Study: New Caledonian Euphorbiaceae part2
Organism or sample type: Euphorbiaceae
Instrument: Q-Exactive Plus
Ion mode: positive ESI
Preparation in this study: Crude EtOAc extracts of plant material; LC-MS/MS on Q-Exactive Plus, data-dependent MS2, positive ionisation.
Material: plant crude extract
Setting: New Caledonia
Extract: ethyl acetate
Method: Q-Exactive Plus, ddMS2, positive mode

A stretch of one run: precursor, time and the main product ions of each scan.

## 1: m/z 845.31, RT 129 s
379.0987: 5%
433.1467: 100%
434.1501: 94%
435.1529: 23%

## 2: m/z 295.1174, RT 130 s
71.0133: 18%
105.0701: 38%
107.0858: 19%
119.0857: 31%
121.1013: 21%
133.1012: 35%
143.0855: 57%
145.1012: 27%
147.0804: 31%
149.0597: 22%
161.0960: 100%
171.0803: 26%
174.0675: 21%
189.0910: 37%

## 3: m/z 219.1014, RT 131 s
129.0699: 15%
131.0855: 33%
141.0698: 19%
157.0647: 19%
159.0804: 29%
169.0644: 15%
174.0674: 53%
175.0737: 16%
186.0674: 13%
189.0908: 100%
190.0942: 24%
201.0908: 39%
201.1635: 13%
219.1013: 38%

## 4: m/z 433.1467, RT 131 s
65.9237: 2%
93.0703: 2%
114.0914: 4%
145.1007: 3%
158.9970: 3%
248.2863: 2%
287.1100: 2%
354.7719: 2%
411.5059: 3%
433.1428: 100%

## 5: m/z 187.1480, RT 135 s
69.0706: 11%
91.0548: 6%
95.0860: 7%
105.0704: 10%
117.0703: 8%
119.0858: 7%
131.0857: 26%
143.0856: 5%
144.0940: 6%
145.1013: 100%
146.1045: 7%
159.1170: 15%
172.1246: 5%
187.1482: 56%

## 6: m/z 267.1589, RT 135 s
95.0860: 31%
119.0859: 43%
133.1014: 32%
143.0858: 32%
145.1012: 77%
147.0802: 66%
161.0962: 86%
161.1327: 32%
175.1489: 52%
185.1331: 32%
189.1271: 78%
203.1435: 100%
207.1381: 94%
249.1484: 40%

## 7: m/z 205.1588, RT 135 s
69.0706: 29%
93.0704: 18%
95.0860: 27%
97.0653: 16%
105.0703: 13%
107.0860: 41%
119.0859: 21%
121.1014: 57%
131.0856: 15%
145.1013: 99%
149.0962: 19%
163.1120: 18%
187.1483: 41%
205.1590: 100%

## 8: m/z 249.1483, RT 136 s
69.0705: 16%
95.0861: 14%
97.0652: 40%
107.0859: 49%
119.0857: 14%
121.0653: 11%
135.0805: 15%
145.1012: 38%
161.0961: 49%
161.1322: 14%
175.1480: 25%
185.1319: 12%
203.1432: 64%
249.1486: 100%

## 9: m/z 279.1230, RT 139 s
119.0856: 21%
143.0852: 18%
145.1009: 39%
159.1166: 100%
171.1164: 27%
173.0959: 32%
175.1115: 20%
187.1115: 83%
197.0960: 21%
215.1064: 52%
233.1169: 25%
237.0755: 42%
261.1111: 19%
279.1227: 22%

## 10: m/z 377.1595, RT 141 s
59.0498: 73%
95.0496: 20%
109.0651: 44%
123.0441: 42%
137.0597: 40%
155.0701: 55%
253.1219: 22%
262.0829: 32%
277.1066: 23%
299.1273: 96%
301.1072: 32%
327.1222: 86%
359.1485: 100%
377.1591: 53%

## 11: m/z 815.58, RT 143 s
202.1895: 1%
326.8721: 1%
815.5818: 100%

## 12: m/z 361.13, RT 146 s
69.0342: 81%
95.0497: 51%
113.0238: 79%
121.0651: 57%
135.0443: 59%
137.0600: 70%
147.0807: 91%
157.1015: 81%
161.0600: 54%
185.0964: 94%
191.0706: 100%
213.0913: 65%
241.1228: 79%
315.1232: 66%

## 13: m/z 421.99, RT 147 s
69.0707: 5%
96.0814: 9%
114.0918: 100%
115.0952: 5%
209.1654: 13%
226.1918: 5%
227.1759: 6%
228.1597: 10%
322.2490: 7%

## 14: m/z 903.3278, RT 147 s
64.0949: 7%
185.0420: 5%
355.1152: 7%
445.1473: 26%
463.1579: 100%
464.1603: 11%

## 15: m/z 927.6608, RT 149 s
927.6601: 100%

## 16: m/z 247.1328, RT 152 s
69.0704: 50%
81.0703: 18%
93.0702: 69%
95.0859: 17%
97.0651: 14%
105.0702: 40%
107.0857: 38%
119.0857: 100%
131.0855: 24%
133.1012: 89%
161.0959: 21%
173.1324: 50%
175.1480: 90%
247.1328: 20%

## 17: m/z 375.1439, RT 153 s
69.0341: 46%
95.0132: 56%
99.0445: 45%
127.0391: 86%
145.0647: 42%
157.0648: 68%
159.0804: 47%
173.0597: 64%
189.0910: 100%
201.0547: 56%
223.1118: 47%
251.1068: 70%
269.1169: 48%
375.1435: 53%

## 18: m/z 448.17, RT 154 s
91.1003: 2%
104.9054: 2%
114.0915: 3%
151.1155: 2%
166.1014: 2%
171.0813: 2%
328.1589: 2%
371.1458: 13%
372.1511: 4%
385.1637: 3%
403.1725: 38%
404.1764: 21%
415.1375: 10%
448.1660: 100%

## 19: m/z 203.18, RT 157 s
69.0704: 15%
81.0704: 29%
93.0703: 16%
95.0859: 57%
105.0701: 48%
107.0858: 36%
109.1014: 43%
119.0856: 34%
121.1013: 28%
133.1012: 40%
147.1168: 80%
160.1199: 17%
161.1325: 28%
203.1794: 100%

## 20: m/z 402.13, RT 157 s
114.0913: 24%
153.0179: 100%
154.0212: 14%

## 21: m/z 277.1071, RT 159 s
79.0547: 35%
97.0651: 41%
107.0493: 36%
121.0648: 43%
125.0597: 34%
135.0439: 32%
142.0776: 25%
147.0803: 100%
153.0544: 36%
157.1009: 54%
175.1115: 34%
185.0958: 83%
193.0858: 54%
213.0906: 38%

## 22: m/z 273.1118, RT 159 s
95.0495: 11%
97.0651: 13%
121.0649: 29%
137.0597: 8%
143.0855: 10%
149.0597: 100%
181.1013: 10%
185.0959: 14%
199.1117: 18%
203.1067: 8%
209.0957: 12%
213.0910: 10%
227.1064: 14%
273.1119: 31%

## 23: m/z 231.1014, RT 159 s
129.0699: 13%
131.0855: 11%
142.0777: 22%
143.0855: 20%
147.0803: 100%
157.1011: 42%
161.0959: 21%
171.0803: 18%
173.0598: 12%
175.1117: 18%
185.0960: 65%
203.1066: 14%
213.0909: 22%
231.1015: 30%

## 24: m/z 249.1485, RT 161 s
93.0702: 25%
97.0652: 46%
107.0858: 53%
119.0858: 27%
121.1013: 24%
135.1168: 46%
145.1011: 43%
157.1012: 25%
161.0961: 65%
175.1118: 59%
175.1479: 28%
185.1325: 23%
203.1430: 87%
249.1483: 100%

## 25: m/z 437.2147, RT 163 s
114.0915: 3%
203.0525: 28%
257.1509: 73%
258.1546: 6%
437.2141: 100%

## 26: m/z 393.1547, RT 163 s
95.0495: 50%
114.0915: 49%
133.0646: 48%
137.0597: 85%
145.0646: 78%
149.0232: 54%
161.0597: 87%
173.0596: 57%
189.0539: 66%
209.0955: 52%
223.1118: 100%
251.1065: 94%
315.1221: 51%
361.1292: 84%

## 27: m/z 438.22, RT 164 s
203.0527: 44%
204.0560: 5%
257.1512: 100%
258.1546: 32%
438.2182: 68%

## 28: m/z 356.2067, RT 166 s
95.0494: 56%
105.0711: 51%
114.0915: 90%
137.0594: 49%
203.0700: 83%
223.1102: 49%
273.9822: 52%
279.1018: 100%
325.1099: 83%

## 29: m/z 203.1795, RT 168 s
69.0704: 14%
81.0704: 21%
93.0702: 12%
95.0859: 52%
105.0702: 33%
107.0858: 34%
109.1015: 41%
119.0857: 48%
121.1014: 20%
133.1012: 46%
147.1168: 69%
161.1325: 28%
175.1481: 17%
203.1794: 100%

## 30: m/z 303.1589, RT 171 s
97.0650: 12%
99.0807: 11%
109.1013: 29%
137.0960: 17%
151.0388: 97%
151.0750: 12%
151.1115: 28%
159.0802: 30%
177.0907: 23%
179.1063: 18%
191.0700: 24%
217.0858: 17%
267.1380: 9%
303.1584: 100%

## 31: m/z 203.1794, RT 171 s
69.0704: 13%
81.0703: 29%
84.9601: 21%
93.0701: 12%
95.0858: 55%
105.0700: 39%
107.0857: 27%
109.1013: 38%
119.0855: 38%
121.1011: 22%
133.1011: 43%
147.1166: 91%
161.1323: 33%
203.1791: 100%

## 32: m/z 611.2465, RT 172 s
114.0913: 9%
189.0519: 100%
203.0675: 45%
204.0748: 8%
217.0833: 37%
233.0782: 4%
383.1449: 8%
399.1400: 15%
413.1557: 25%
414.1642: 39%
415.1703: 6%
611.2451: 13%

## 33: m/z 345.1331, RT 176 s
111.0442: 21%
139.0391: 24%
221.0791: 14%
239.0699: 20%
239.1064: 22%
256.0728: 15%
267.1011: 40%
268.0734: 21%
269.0803: 23%
271.0961: 15%
284.1041: 19%
296.1034: 20%
299.0916: 100%
327.1222: 13%

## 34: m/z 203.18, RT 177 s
69.0704: 17%
81.0704: 32%
93.0702: 14%
95.0859: 34%
105.0701: 33%
107.0858: 23%
109.1014: 30%
119.0856: 31%
121.1012: 20%
133.1012: 43%
146.1044: 11%
147.1167: 100%
161.1324: 26%
203.1794: 76%

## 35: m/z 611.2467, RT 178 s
114.0915: 8%
189.0520: 100%
203.0676: 43%
204.0748: 8%
217.0832: 40%
233.0781: 4%
383.1453: 4%
399.1410: 12%
413.1565: 20%
414.1639: 40%
415.1708: 7%

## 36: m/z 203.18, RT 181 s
81.0703: 37%
84.9600: 23%
95.0858: 50%
105.0701: 36%
107.0857: 30%
109.1014: 40%
119.0856: 37%
121.1012: 25%
133.1010: 41%
146.1042: 15%
147.1167: 100%
160.1199: 20%
161.1326: 29%
203.1793: 94%

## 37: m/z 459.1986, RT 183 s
63.9405: 39%
114.0916: 37%
115.0947: 9%
189.0518: 16%
204.0754: 100%
205.0800: 5%
228.1596: 4%
233.0782: 23%
459.1987: 44%

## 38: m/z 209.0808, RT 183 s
55.0185: 13%
75.0445: 13%
91.0546: 18%
93.0338: 33%
93.0702: 17%
103.0544: 13%
106.0415: 61%
121.0648: 80%
125.0597: 24%
149.0595: 100%
153.0908: 18%
177.0544: 29%
181.0856: 14%
209.0802: 11%

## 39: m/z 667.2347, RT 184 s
64.0815: 5%
64.0853: 8%
176.0444: 4%
203.0680: 8%
205.0472: 12%
219.0627: 6%
425.1200: 31%
440.1434: 100%
441.1466: 9%
667.2330: 10%

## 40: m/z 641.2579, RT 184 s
114.0913: 7%
189.0520: 64%
202.0599: 5%
216.0754: 7%
232.0700: 7%
233.0781: 100%
234.0855: 43%
247.0936: 63%
399.1404: 34%
413.1565: 97%
414.1605: 11%
429.1516: 16%
444.1745: 21%
445.1810: 6%

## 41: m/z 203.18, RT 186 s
69.0704: 12%
81.0703: 22%
84.9601: 14%
93.0702: 15%
95.0859: 53%
105.0701: 29%
107.0857: 32%
109.1014: 36%
119.0856: 28%
121.1013: 31%
133.1012: 34%
147.1167: 72%
161.1324: 21%
203.1792: 100%

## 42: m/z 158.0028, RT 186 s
55.9351: 18%
78.9975: 19%
90.9480: 4%
97.0079: 30%
106.9922: 100%
115.9642: 10%
125.0026: 98%
128.9507: 24%
135.9452: 12%
142.0777: 4%
146.9611: 7%
153.9555: 4%

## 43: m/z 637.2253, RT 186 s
114.0914: 8%
177.0541: 6%
395.1097: 13%
410.1331: 52%
411.1362: 5%
425.1197: 36%
440.1433: 100%
441.1461: 9%
637.2262: 14%

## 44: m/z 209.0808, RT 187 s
91.0546: 21%
93.0338: 34%
93.0702: 17%
103.0544: 12%
106.0415: 59%
121.0649: 74%
125.0597: 26%
149.0596: 100%
151.1115: 13%
153.0907: 15%
177.0546: 28%
181.0859: 15%
203.9382: 17%
209.0801: 12%

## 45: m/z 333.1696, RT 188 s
173.0959: 16%
191.1065: 15%
215.1065: 19%
219.1009: 26%
229.1222: 30%
231.1008: 17%
239.1426: 15%
243.1376: 27%
245.1532: 14%
257.1533: 18%
269.1532: 95%
287.1640: 25%
297.1482: 100%
315.1586: 88%

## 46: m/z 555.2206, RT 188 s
114.0913: 7%
145.0627: 3%
162.0284: 2%
169.0466: 7%
197.0936: 4%
211.1097: 2%
226.1329: 5%
271.1298: 16%
313.1409: 5%
343.1508: 5%
399.1794: 7%
415.1718: 40%
416.1740: 4%
555.2184: 100%

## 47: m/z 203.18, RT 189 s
81.0703: 29%
84.9601: 18%
93.0701: 19%
95.0858: 60%
105.0701: 61%
107.0857: 31%
109.1013: 39%
119.0855: 42%
121.1011: 40%
133.1011: 43%
146.1043: 20%
147.1166: 87%
161.1325: 27%
203.1793: 100%

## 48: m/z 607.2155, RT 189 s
114.0916: 6%
395.1100: 25%
410.1330: 100%
411.1362: 9%
607.2083: 7%

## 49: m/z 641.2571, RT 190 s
114.0916: 8%
189.0519: 54%
216.0759: 4%
219.0630: 4%
232.0699: 6%
233.0782: 100%
234.0859: 46%
247.0938: 64%
399.1409: 31%
413.1566: 85%
414.1631: 7%
429.1516: 13%
444.1747: 24%
641.2582: 7%

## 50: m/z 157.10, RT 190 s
53.9397: 3%
74.9380: 8%
78.9975: 10%
92.9484: 2%
97.0079: 17%
106.9922: 52%
115.9642: 24%
125.0025: 55%
126.9553: 3%
129.0697: 5%
133.9746: 4%
141.0694: 3%
142.0776: 50%
157.1010: 100%

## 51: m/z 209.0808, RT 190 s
55.0185: 21%
75.0445: 12%
91.0546: 19%
93.0338: 27%
93.0703: 16%
103.0546: 13%
106.0416: 56%
121.0649: 73%
125.0597: 24%
149.0596: 100%
153.0910: 17%
177.0544: 33%
181.0856: 16%
203.9379: 15%

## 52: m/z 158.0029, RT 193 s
55.9350: 20%
74.9380: 4%
78.9974: 19%
97.0079: 30%
106.9921: 100%
115.9641: 11%
117.9596: 5%
125.0025: 97%
128.9507: 24%
135.9452: 12%
142.0776: 5%
146.9611: 6%

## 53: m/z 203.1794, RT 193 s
81.0703: 29%
84.9601: 32%
91.0545: 12%
95.0858: 59%
105.0701: 39%
107.0858: 36%
109.1013: 35%
119.0856: 36%
121.1011: 25%
133.1011: 45%
147.1166: 90%
161.1324: 29%
175.1480: 13%
203.1792: 100%

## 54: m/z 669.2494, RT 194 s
151.0386: 5%
189.0519: 57%
205.0471: 26%
233.0782: 100%
234.0857: 33%
247.0936: 63%
337.1791: 11%
429.1505: 8%
441.1516: 6%
444.1746: 10%

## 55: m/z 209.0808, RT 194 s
55.0186: 22%
91.0544: 17%
93.0337: 38%
93.0702: 24%
106.0415: 64%
121.0648: 91%
125.0599: 28%
149.0596: 100%
153.0908: 18%
177.0541: 36%
181.0857: 20%
185.9275: 26%
186.9279: 14%
203.9378: 58%

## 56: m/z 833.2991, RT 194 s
175.0363: 100%
205.0469: 15%
429.1493: 5%
439.1338: 5%
440.1415: 6%
453.1515: 20%
635.2066: 4%

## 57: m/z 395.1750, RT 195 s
98.0967: 100%
182.1536: 15%
311.1166: 51%

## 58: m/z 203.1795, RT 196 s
81.0703: 27%
84.9601: 16%
93.0702: 20%
95.0858: 52%
105.0701: 45%
107.0857: 28%
109.1013: 53%
119.0856: 55%
121.1012: 24%
123.1168: 34%
133.1011: 41%
147.1167: 83%
161.1323: 24%
203.1792: 100%

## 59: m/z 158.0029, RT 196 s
55.9351: 18%
78.9975: 19%
90.9481: 5%
97.0079: 30%
106.9922: 97%
115.9642: 11%
125.0025: 100%
128.9508: 22%
135.9452: 11%
142.0776: 6%
146.9611: 6%

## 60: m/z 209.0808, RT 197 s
55.0186: 16%
91.0547: 20%
93.0339: 35%
93.0702: 16%
103.0543: 16%
106.0415: 55%
121.0649: 72%
125.0596: 22%
149.0595: 100%
177.0546: 36%
181.0857: 15%
185.9279: 17%
186.9277: 12%
203.9379: 34%

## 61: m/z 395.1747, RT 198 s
98.0966: 100%
182.1538: 16%
233.1533: 9%
311.1165: 50%

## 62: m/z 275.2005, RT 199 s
67.0547: 32%
81.0703: 45%
91.0546: 48%
93.0701: 39%
95.0857: 37%
105.0701: 81%
107.0856: 37%
119.0855: 75%
121.1012: 29%
133.1010: 100%
145.1012: 30%
147.1167: 68%
159.1165: 32%
275.1999: 93%

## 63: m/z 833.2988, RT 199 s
175.0363: 100%
176.0395: 5%
205.0468: 35%
409.1241: 4%
410.1329: 4%
415.1346: 8%
429.1506: 11%
439.1339: 6%
440.1446: 6%
453.1517: 14%
635.2093: 6%

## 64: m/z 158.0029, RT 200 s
55.9350: 19%
74.9380: 5%
78.9975: 19%
90.9480: 4%
97.0078: 32%
106.9921: 94%
115.9641: 11%
117.9595: 4%
125.0025: 100%
128.9506: 22%
135.9452: 11%
146.9611: 6%
153.9556: 4%

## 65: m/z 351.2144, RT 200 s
67.0548: 7%
69.0703: 7%
71.0860: 9%
79.0547: 9%
81.0701: 13%
93.0703: 11%
95.0853: 10%
99.0957: 6%
111.0804: 8%
114.0916: 6%
133.1006: 6%
145.1008: 6%
195.0978: 6%
351.2134: 100%

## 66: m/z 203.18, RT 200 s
81.0704: 27%
84.9601: 38%
93.0703: 18%
95.0859: 52%
105.0701: 41%
107.0857: 36%
109.1014: 50%
119.0856: 49%
121.1012: 26%
123.1170: 24%
133.1011: 45%
147.1167: 85%
161.1322: 22%
203.1792: 100%

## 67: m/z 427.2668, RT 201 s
55.0621: 2%
114.0912: 3%
121.0283: 2%
123.0447: 3%
136.0949: 2%
147.0437: 3%
217.1223: 2%
332.6861: 2%
427.2663: 100%

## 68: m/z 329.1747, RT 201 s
161.0961: 18%
171.1167: 54%
185.1331: 25%
195.1157: 27%
213.1273: 53%
227.1428: 28%
229.1222: 20%
241.1579: 31%
255.1738: 15%
265.1576: 21%
269.1523: 30%
283.1689: 39%
311.1636: 50%
329.1740: 100%

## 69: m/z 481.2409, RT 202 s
135.1164: 5%
193.0859: 10%
211.0959: 11%
273.0941: 23%
403.2097: 5%
421.2189: 100%
422.2229: 12%
481.2402: 21%

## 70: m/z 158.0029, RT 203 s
55.9351: 17%
78.9975: 21%
90.9480: 4%
97.0079: 31%
106.9921: 100%
115.9642: 11%
125.0025: 100%
128.9507: 22%
135.9452: 11%
142.0776: 11%
146.9611: 5%

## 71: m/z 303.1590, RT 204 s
97.0650: 14%
109.1013: 31%
137.0960: 17%
151.0387: 87%
151.0750: 11%
151.1115: 31%
159.0802: 26%
177.0907: 23%
179.1064: 19%
191.0700: 24%
201.0907: 11%
217.0856: 8%
285.1477: 8%
303.1584: 100%

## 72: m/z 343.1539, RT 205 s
65.0205: 16%
131.0489: 11%
137.0596: 19%
161.0595: 100%
163.0753: 13%
175.0752: 34%
233.0952: 11%
237.0906: 13%
261.0903: 15%
265.0855: 66%
265.1220: 11%
293.1163: 39%
297.1107: 17%
311.1273: 53%

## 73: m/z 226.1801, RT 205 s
55.0549: 22%
57.0706: 21%
67.0548: 28%
69.0704: 31%
81.0703: 64%
83.0859: 76%
93.0702: 24%
95.0858: 56%
97.1015: 42%
107.0858: 39%
121.1012: 32%
163.1479: 49%
180.1744: 100%
226.1796: 26%

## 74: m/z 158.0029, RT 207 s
55.9350: 17%
74.9380: 4%
78.9974: 19%
97.0078: 33%
106.9921: 95%
115.9641: 12%
117.9594: 4%
125.0024: 100%
128.9506: 20%
135.9451: 10%
146.9610: 6%

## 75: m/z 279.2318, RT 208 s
55.0549: 16%
67.0548: 72%
69.0705: 40%
79.0547: 21%
81.0703: 100%
83.0859: 16%
93.0701: 35%
95.0858: 100%
107.0857: 28%
109.1012: 50%
121.1011: 29%
123.1167: 21%
135.1167: 24%
149.0232: 44%

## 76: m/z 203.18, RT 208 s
81.0703: 53%
84.9601: 49%
93.0702: 28%
95.0858: 74%
105.0699: 44%
107.0856: 54%
109.1013: 53%
119.0856: 35%
121.1012: 30%
123.1166: 21%
133.1012: 46%
147.1167: 71%
161.1323: 26%
203.1791: 100%

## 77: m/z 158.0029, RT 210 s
55.9350: 19%
74.9380: 4%
78.9975: 18%
97.0078: 32%
106.9921: 100%
115.9641: 11%
117.9595: 5%
125.0025: 96%
128.9507: 21%
135.9452: 10%
146.9611: 6%

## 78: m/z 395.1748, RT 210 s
98.0967: 100%
182.1535: 16%
187.1479: 4%
233.1531: 6%
311.1166: 61%
312.1191: 4%

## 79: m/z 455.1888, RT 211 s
63.9421: 35%
78.9411: 2%
81.0700: 2%
114.0916: 9%
455.1878: 100%

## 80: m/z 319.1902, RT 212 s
81.0703: 19%
95.0859: 19%
107.0856: 21%
119.0858: 22%
145.1007: 20%
187.1114: 21%
189.0909: 54%
199.1111: 27%
215.1064: 100%
241.1216: 19%
241.1578: 26%
283.1687: 44%
301.1797: 28%
319.1898: 54%

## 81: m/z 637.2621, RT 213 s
114.0911: 4%
363.1200: 5%
379.1138: 5%
381.1299: 5%
382.1362: 19%
383.1462: 8%
394.1380: 29%
397.1243: 32%
412.1483: 100%
413.1521: 11%
637.2572: 10%

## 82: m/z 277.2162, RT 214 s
67.0547: 59%
69.0704: 31%
79.0546: 56%
81.0703: 60%
93.0702: 100%
95.0858: 52%
107.0855: 64%
109.1015: 31%
119.0854: 29%
121.1011: 45%
133.1011: 31%
135.1167: 45%
147.1165: 27%
277.2148: 62%

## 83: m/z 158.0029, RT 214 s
55.9351: 18%
74.9381: 5%
78.9975: 20%
97.0079: 32%
106.9922: 95%
115.9642: 12%
117.9596: 5%
125.0025: 100%
128.9507: 22%
135.9452: 10%
146.9613: 6%

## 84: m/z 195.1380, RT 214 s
67.0548: 46%
79.0547: 25%
81.0703: 100%
91.0546: 29%
93.0702: 63%
95.0859: 46%
107.0857: 30%
118.9249: 30%
133.1011: 49%
135.1168: 61%
159.1167: 26%
166.9952: 29%
185.0056: 29%
195.1378: 23%

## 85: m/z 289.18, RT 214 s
121.0649: 18%
147.0804: 71%
159.0802: 24%
161.0960: 100%
171.0802: 30%
173.0959: 39%
185.0960: 33%
186.0996: 20%
187.1116: 92%
197.0959: 25%
211.1116: 35%
213.1272: 24%
225.1272: 19%
253.1582: 37%

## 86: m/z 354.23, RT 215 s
77.0335: 7%
81.0704: 14%
105.0699: 8%
114.0919: 8%
163.1112: 11%
165.0910: 9%
177.1275: 12%
195.0977: 8%
253.1273: 17%
276.2302: 9%
294.2422: 11%
317.1948: 8%
335.2078: 16%
354.2330: 100%

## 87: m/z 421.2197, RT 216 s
65.0571: 2%
137.0587: 2%
228.2076: 2%
295.2077: 2%
421.2182: 100%

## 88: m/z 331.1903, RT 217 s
64.0556: 10%
109.1013: 13%
125.0961: 16%
135.0802: 16%
137.0956: 7%
163.0751: 100%
163.1114: 11%
164.0781: 6%
177.0908: 22%
181.1219: 8%
189.0902: 5%
203.1071: 5%
247.0962: 11%
313.1775: 6%

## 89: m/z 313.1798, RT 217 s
135.0804: 22%
163.0752: 100%
163.1115: 20%
177.0909: 18%
189.0907: 23%
203.1062: 19%
215.1065: 27%
227.1067: 19%
229.0859: 89%
229.1207: 21%
243.1013: 40%
255.1376: 40%
295.1693: 31%
313.1792: 34%

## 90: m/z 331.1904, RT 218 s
109.1013: 12%
125.0961: 17%
135.0804: 20%
137.0960: 5%
149.0961: 4%
163.0751: 100%
163.1113: 10%
164.0785: 18%
177.0907: 20%
178.0938: 4%
181.1221: 6%
189.0910: 5%
313.1797: 5%

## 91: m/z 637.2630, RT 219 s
203.0680: 11%
363.1209: 9%
367.1115: 4%
379.1147: 8%
381.1296: 7%
382.1383: 21%
383.1432: 8%
394.1375: 30%
397.1255: 33%
411.1398: 8%
412.1485: 100%
413.1524: 12%
637.2591: 14%
